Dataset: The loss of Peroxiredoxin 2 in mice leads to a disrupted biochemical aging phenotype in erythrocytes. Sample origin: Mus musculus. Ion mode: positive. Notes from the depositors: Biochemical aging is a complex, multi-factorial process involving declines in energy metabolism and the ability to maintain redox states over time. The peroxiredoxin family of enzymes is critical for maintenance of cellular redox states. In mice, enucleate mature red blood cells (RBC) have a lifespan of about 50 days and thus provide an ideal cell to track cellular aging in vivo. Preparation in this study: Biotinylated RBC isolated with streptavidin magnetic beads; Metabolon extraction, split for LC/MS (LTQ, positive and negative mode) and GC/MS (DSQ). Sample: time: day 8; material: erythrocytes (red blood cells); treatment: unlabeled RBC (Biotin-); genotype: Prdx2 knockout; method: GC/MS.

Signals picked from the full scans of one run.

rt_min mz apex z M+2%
13.37 147.1 4.1e5 - -
14.58 206.5 3.4e5 - -
14.65 133.0 5.7e5 - -
14.65 119.0 3.3e5 1 -
14.70 372.4 3.4e5 - -
14.71 333.4 2.5e6 1 5
14.71 374.5 2.1e6 1 4
14.71 359.4 1.6e6 1 6
14.71 151.2 1.3e6 - -
14.71 373.5 1.3e6 - -
14.71 165.2 1.2e6 - -
14.71 219.3 1.2e6 - -
14.71 125.2 1.1e6 - -
14.71 150.2 9.2e5 - -
14.71 124.2 8.7e5 - -
14.71 261.3 7.8e5 1 9
14.71 136.2 7.4e5 - -
14.71 332.3 6.9e5 - -
14.71 153.2 6.7e5 - -
14.71 260.3 6.5e5 - -
14.71 164.2 6.3e5 - -
14.71 221.3 6.2e5 - -
14.71 179.2 5.9e5 - -
14.71 166.2 5.8e5 - -
14.71 220.3 5.6e5 - -
14.71 126.2 5.5e5 - -
14.71 167.2 5.3e5 - -
14.71 99.1 4.7e5 - -
14.71 112.2 4.6e5 - -
14.71 358.4 4.3e5 - -
14.71 98.1 4.2e5 - -
14.71 138.2 4.2e5 - -
14.71 76.1 1.3e6 - -
14.71 205.3 8.0e5 - -
14.71 113.1 7.4e5 - -
14.71 332.6 7.1e5 - -
14.71 110.1 6.4e5 - -
14.71 152.2 5.8e5 - -
14.71 218.3 5.5e5 - -
14.71 139.2 5.0e5 - -
